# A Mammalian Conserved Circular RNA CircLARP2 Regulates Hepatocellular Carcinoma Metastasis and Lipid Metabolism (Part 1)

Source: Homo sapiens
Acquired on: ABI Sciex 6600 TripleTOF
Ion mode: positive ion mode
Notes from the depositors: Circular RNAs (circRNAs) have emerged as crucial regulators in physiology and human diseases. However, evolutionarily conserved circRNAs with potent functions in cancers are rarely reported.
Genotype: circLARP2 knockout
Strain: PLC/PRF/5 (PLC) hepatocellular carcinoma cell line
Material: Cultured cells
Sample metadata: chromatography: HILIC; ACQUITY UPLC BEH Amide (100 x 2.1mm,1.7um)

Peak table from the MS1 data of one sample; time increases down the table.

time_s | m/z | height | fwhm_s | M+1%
229 | 348.154 | 4.5e3 | 4 | 25
229 | 753.444 | 3.2e3 | 5 | 48
229 | 284.099 | 2.2e3 | 6 | -
230 | 302.194 | 1.6e4 | 4 | 16
230 | 268.103 | 1.3e4 | 6 | -
230 | 283.116 | 5.1e3 | 4 | -
230 | 269.089 | 4.2e3 | 4 | -
230 | 156.075 | 3.8e3 | 9 | 18
230 | 261.143 | 3.4e3 | 4 | -
230 | 110.070 | 3.0e3 | 15 | -
230 | 342.234 | 2.7e3 | 4 | -
230 | 98.975 | 2.5e3 | 4 | -
231 | 158.116 | 1.3e4 | 4 | -
231 | 111.054 | 9.7e3 | 14 | -
231 | 338.340 | 9.2e3 | 13 | 24
231 | 220.107 | 6.4e3 | 14 | -
231 | 124.086 | 3.0e3 | 16 | -
231 | 205.085 | 2.5e3 | 12 | -
231 | 221.091 | 2.4e3 | 6 | -
232 | 134.026 | 8.0e3 | 8 | 7
232 | 342.239 | 2.3e3 | 11 | -
232 | 238.105 | 6.1e3 | 8 | 18
232 | 412.207 | 4.1e3 | 8 | 25
232 | 146.026 | 2.7e3 | 7 | -
233 | 248.172 | 5.5e3 | 8 | 15
233 | 76.038 | 5.1e3 | 5 | -
233 | 235.011 | 4.8e3 | 5 | 12
233 | 229.001 | 3.7e3 | 5 | -
233 | 447.031 | 3.7e3 | 4 | -
233 | 162.021 | 2.9e3 | 4 | -
233 | 250.986 | 2.8e3 | 5 | -
234 | 213.028 | 1.2e4 | 6 | -
234 | 271.073 | 5.7e3 | 9 | 25
234 | 307.041 | 4.5e3 | 6 | 19
234 | 570.279 | 4.1e3 | 6 | 33
234 | 291.069 | 3.0e3 | 8 | 18
234 | 843.453 | 2.8e3 | 4 | 50
234 | 116.070 | 2.6e3 | 6 | -
234 | 304.210 | 2.5e3 | 5 | -
234 | 187.095 | 5.5e3 | 7 | 14
234 | 175.118 | 4.3e3 | 19 | 13
234 | 266.073 | 4.1e3 | 5 | -
234 | 298.096 | 3.9e3 | 14 | -
234 | 243.078 | 3.7e3 | 4 | -
234 | 162.074 | 3.3e3 | 5 | -
234 | 149.023 | 3.0e3 | 15 | -
234 | 836.482 | 2.3e3 | 9 | 62
234 | 355.151 | 2.1e3 | 16 | -
235 | 282.047 | 4.4e3 | 10 | 15
235 | 245.410 | 2.0e3 | 6 | -
236 | 266.137 | 1.9e4 | 5 | 14
236 | 810.466 | 8.2e3 | 7 | 44
236 | 301.149 | 7.3e3 | 13 | -
236 | 526.310 | 7.0e3 | 5 | 32
236 | 112.050 | 6.9e3 | 5 | -
236 | 341.303 | 6.0e3 | 4 | -
236 | 244.092 | 3.3e3 | 4 | -
236 | 418.746 | 2.9e3 | 9 | -
236 | 318.148 | 2.7e3 | 5 | -
236 | 188.175 | 2.3e3 | 16 | -
236 | 546.276 | 2.1e3 | 6 | -
236 | 524.296 | 1.2e4 | 5 | 30
236 | 136.060 | 6.0e3 | 9 | -
236 | 255.040 | 5.1e3 | 5 | 16
236 | 137.046 | 3.5e3 | 5 | -
236 | 72.080 | 3.2e3 | 25 | -
236 | 406.239 | 3.0e3 | 6 | -
236 | 175.058 | 2.5e3 | 3 | -
236 | 263.144 | 2.3e3 | 10 | -
237 | 339.287 | 4.9e3 | 4 | -
237 | 267.057 | 2.9e3 | 4 | -
237 | 289.048 | 2.4e3 | 5 | -
238 | 270.107 | 3.7e3 | 4 | -
239 | 176.037 | 1.2e4 | 5 | 8
239 | 278.085 | 7.6e3 | 4 | -
239 | 98.974 | 2.1e3 | 10 | -
240 | 217.063 | 1.3e4 | 4 | 11
240 | 307.044 | 4.2e3 | 6 | -
240 | 605.306 | 3.3e3 | 4 | 34
240 | 363.286 | 2.7e3 | 5 | -
240 | 114.036 | 2.5e3 | 5 | -
240 | 104.106 | 7.2e3 | 13 | 7
240 | 293.114 | 6.5e3 | 5 | -
240 | 84.910 | 3.7e3 | 9 | -
240 | 340.161 | 2.9e3 | 5 | -
241 | 603.289 | 3.8e3 | 4 | 30
241 | 331.071 | 3.7e3 | 4 | -
241 | 326.144 | 3.6e3 | 5 | 14
241 | 361.270 | 2.9e3 | 4 | -
241 | 848.424 | 2.4e3 | 3 | -
242 | 583.323 | 1.8e4 | 4 | 25
242 | 341.304 | 1.6e4 | 4 | 27
242 | 238.093 | 1.1e4 | 7 | 18
242 | 222.079 | 6.9e3 | 5 | 10
242 | 271.013 | 6.5e3 | 5 | -
242 | 601.332 | 6.4e3 | 3 | 37
242 | 886.376 | 2.6e3 | 3 | -
242 | 659.256 | 2.5e3 | 4 | -
242 | 220.083 | 2.5e3 | 7 | -
242 | 621.298 | 2.5e3 | 4 | -
